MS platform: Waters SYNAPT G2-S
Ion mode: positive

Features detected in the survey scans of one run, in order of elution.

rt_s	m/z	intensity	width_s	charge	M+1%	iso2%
297	1138.305	1.0e3	10	2	106	-
297	910.610	7.8e2	12	-	-	-
297	1092.531	4.2e2	10	-	-	-
297	145.031	3.2e2	8	-	-	-
297	164.107	3.0e2	4	-	-	-
299	463.183	8.9e2	4	-	-	-
299	910.645	8.0e2	11	-	-	-
299	622.830	3.3e2	11	-	-	-
300	441.202	6.2e2	5	-	-	-
300	209.117	3.9e2	5	-	-	-
300	1138.054	3.6e2	6	-	-	-
300	307.238	2.8e2	7	-	-	-
301	440.249	2.1e3	5	1	23	-
301	445.205	1.9e3	5	1	21	-
301	295.101	9.0e2	5	-	-	-
301	194.117	4.9e2	6	1	20	-
301	136.062	4.1e2	23	-	-	-
302	251.162	1.1e3	6	-	-	-
302	829.099	9.5e2	11	3	104	-
302	125.096	6.0e2	4	-	-	-
302	222.111	5.2e2	4	-	-	-
303	200.129	4.4e3	5	1	9	-
303	238.075	7.4e2	4	-	-	-
303	298.107	4.8e2	4	-	-	-
303	244.093	4.3e2	4	-	-	-
303	497.665	3.4e2	9	-	-	-
303	1092.726	3.4e2	11	-	-	-
304	622.080	2.4e3	10	2	39	-
304	621.828	1.8e3	8	2	98	-
305	828.769	8.2e2	8	3	102	-
305	269.081	6.8e2	6	-	-	-
307	458.158	4.9e2	5	-	-	-
307	459.165	4.2e2	6	-	-	-
307	287.119	3.5e2	7	-	-	-
307	645.314	3.5e2	5	-	-	-
307	257.047	3.3e2	8	-	-	-
308	241.075	2.7e3	8	1	12	-
308	443.195	2.1e3	7	1	28	-
308	301.107	1.4e3	10	-	-	-
308	247.093	1.0e3	8	-	-	-
308	223.065	7.3e2	6	-	-	-
308	139.112	6.9e2	5	-	-	-
308	339.042	4.1e2	6	-	-	-
308	139.007	3.4e2	6	-	-	-
308	361.024	3.1e2	6	-	-	-
308	236.127	2.8e2	7	-	-	-
308	541.164	2.8e2	6	-	-	-
309	880.454	7.0e2	5	-	-	-
309	413.266	5.8e2	6	-	-	-
309	953.789	5.1e2	7	3	102	-
309	153.022	3.4e2	6	-	-	-
311	240.160	2.3e3	4	-	-	-
311	165.128	5.4e2	4	-	-	-
311	147.117	4.1e2	7	-	-	-
315	285.076	3.0e3	4	-	-	-
321	241.075	1.7e3	4	-	-	-
322	225.110	1.9e3	6	-	-	-
322	799.171	6.3e2	17	-	-	-
327	149.060	4.5e3	4	-	-	-
327	1111.569	4.5e3	3	-	-	-
329	271.060	3.0e3	4	-	-	-
330	372.167	8.1e2	4	-	-	-
330	339.053	5.6e2	7	-	-	-
331	144.992	1.1e3	119	-	-	-
332	860.410	2.9e3	5	-	-	-
332	323.058	2.4e3	13	-	-	-
333	902.469	1.1e3	7	-	-	-
334	113.964	4.7e2	6	-	-	-
335	361.006	1.3e3	13	-	-	-
335	123.044	1.3e3	14	-	-	-
336	689.342	1.4e3	4	-	-	-
337	1015.511	5.3e3	4	2	110	-
337	243.101	1.8e3	10	-	-	-
337	177.164	1.5e3	8	-	-	-
337	107.049	6.0e2	7	-	-	-
338	421.037	5.6e2	10	-	-	-
339	456.758	1.0e3	5	-	-	-
341	221.153	1.5e3	8	-	-	-
342	1058.064	3.3e3	3	-	-	-
342	824.432	3.0e3	6	-	-	-
343	266.136	3.8e3	5	-	-	-
344	367.208	6.4e2	5	-	-	-
345	344.152	4.1e3	5	-	-	-
345	1005.176	4.0e3	3	-	-	-
345	271.060	2.9e3	9	-	-	-
345	285.075	2.5e3	4	-	-	-
345	151.112	5.8e2	9	-	-	-
346	109.102	1.2e3	8	-	-	-
347	239.164	3.8e3	5	-	-	-
352	978.959	5.0e3	7	-	-	-
352	1107.133	4.9e3	7	-	-	-
353	1098.658	4.6e3	8	-	-	-
354	1099.247	5.2e3	11	-	-	-
371	1039.229	2.9e3	7	-	-	-
373	1170.581	3.7e3	10	-	-	-
373	1039.676	3.6e3	8	-	-	-
373	1050.629	3.5e3	8	-	-	-
373	1101.070	3.2e3	12	-	-	-
373	982.380	3.0e3	6	-	-	-
373	984.798	3.0e3	7	-	-	-
373	935.706	2.1e3	19	-	-	-
373	936.260	2.1e3	12	-	-	-
373	995.331	1.6e3	14	-	-	-
374	1101.247	3.9e3	22	-	-	-
374	1036.570	2.0e3	10	-	-	-
375	1168.936	3.5e3	6	-	-	-
375	1040.066	2.9e3	8	-	-	-
376	1039.125	3.8e3	9	1	57	-
376	936.559	1.7e3	8	-	-	-
376	933.317	1.2e3	14	-	-	-
377	1166.513	2.4e3	21	-	-	-
377	1040.009	1.7e3	18	-	-	-
378	1097.479	3.6e3	7	-	-	-
379	1039.286	2.1e3	7	-	-	-
379	1181.657	1.7e3	7	-	-	-
380	1166.262	3.5e3	11	-	-	-
380	984.850	2.3e3	6	-	-	-
380	1039.786	1.2e3	8	-	-	-
381	1169.510	3.0e3	13	-	-	-
381	1112.604	1.7e3	14	-	-	-
381	933.213	1.6e3	11	-	-	-
381	1181.881	1.6e3	4	-	-	-
381	1039.842	1.3e3	9	-	-	-
382	985.060	1.3e3	12	-	-	-
382	1169.650	1.2e3	9	2	198	-
383	1102.003	3.8e3	4	-	-	-
383	985.542	2.4e3	17	-	-	-
384	1170.643	2.1e3	9	-	-	-
385	1100.957	1.3e3	8	-	-	-
386	1097.541	3.3e3	26	-	-	-
386	982.377	1.7e3	8	-	-	-
386	985.491	1.5e3	13	-	-	-
387	1166.069	2.6e3	7	-	-	-
387	1166.446	2.4e3	13	-	-	-
387	1182.147	1.8e3	18	-	-	-
387	984.796	1.7e3	12	-	-	-
387	1040.184	1.6e3	10	-	-	-
387	1100.240	1.4e3	28	-	-	-
387	1169.752	1.2e3	14	-	-	-
389	982.482	1.7e3	20	-	-	-
389	480.277	1.5e3	5	-	-	-
389	982.059	1.1e3	8	-	-	-
389	1168.455	9.1e2	10	-	-	-
390	1101.029	5.1e3	6	-	-	-
390	1100.667	4.4e3	9	-	-	-
390	1100.777	3.3e3	12	-	-	-
390	462.267	2.9e3	7	-	-	-
390	1169.709	1.3e3	12	-	-	-
392	1039.448	2.9e3	7	-	-	-
392	1050.686	1.4e3	12	-	-	-
393	985.700	2.5e3	7	-	-	-
393	1169.945	1.8e3	24	-	-	-
393	1112.431	1.6e3	9	-	-	-
394	1036.679	2.5e3	32	-	-	-
394	1169.632	1.9e3	16	-	-	-
394	1037.013	1.7e3	21	-	-	-
395	1181.516	1.7e3	6	-	-	-
395	1040.068	1.7e3	24	-	-	-
395	984.952	1.5e3	18	-	-	-
395	1169.164	1.2e3	12	-	-	-
395	1036.462	1.0e3	7	-	-	-
396	1039.729	2.3e3	16	-	-	-
396	1169.881	2.1e3	20	-	-	-
396	1112.548	1.3e3	16	-	-	-
397	1112.140	4.8e3	6	-	-	-
397	1112.371	2.6e3	18	-	-	-
397	1036.635	2.1e3	11	-	-	-
397	935.754	7.2e2	10	-	-	-
398	1169.004	1.6e3	15	-	-	-
398	1166.706	1.2e3	6	-	-	-
399	1169.141	2.0e3	11	-	-	-
399	982.382	1.7e3	5	-	-	-
399	1039.176	1.3e3	19	2	114	-
399	935.561	9.2e2	9	-	-	-
399	1098.187	8.8e2	16	-	-	-
400	1040.677	1.4e3	9	-	-	-
400	984.745	1.3e3	18	-	-	-
400	1050.470	8.0e2	12	-	-	-
401	1050.624	1.2e3	10	-	-	-
401	1039.841	1.2e3	17	-	-	-
402	1112.432	1.5e3	13	-	-	-
402	1169.695	1.4e3	16	-	-	-
402	1170.029	1.4e3	12	-	-	-
403	1100.840	4.8e3	5	-	-	-
403	1101.305	4.2e3	6	-	-	-
403	250.178	2.8e3	7	-	-	-
403	982.323	1.5e3	16	-	-	-
405	1100.613	1.7e3	10	-	-	-
405	985.586	1.6e3	14	-	-	-
405	1112.079	1.6e3	8	-	-	-
405	1050.575	1.4e3	22	-	-	-
405	1169.565	1.4e3	16	-	-	-
405	1101.890	1.3e3	10	-	-	-
405	1169.089	1.1e3	8	-	-	-
405	1168.947	9.1e2	13	-	-	-
405	1181.455	8.7e2	8	-	-	-
405	1168.735	8.5e2	6	-	-	-
405	1165.979	8.1e2	11	-	-	-
405	1168.699	6.4e2	9	-	-	-
406	984.807	1.8e3	14	-	-	-
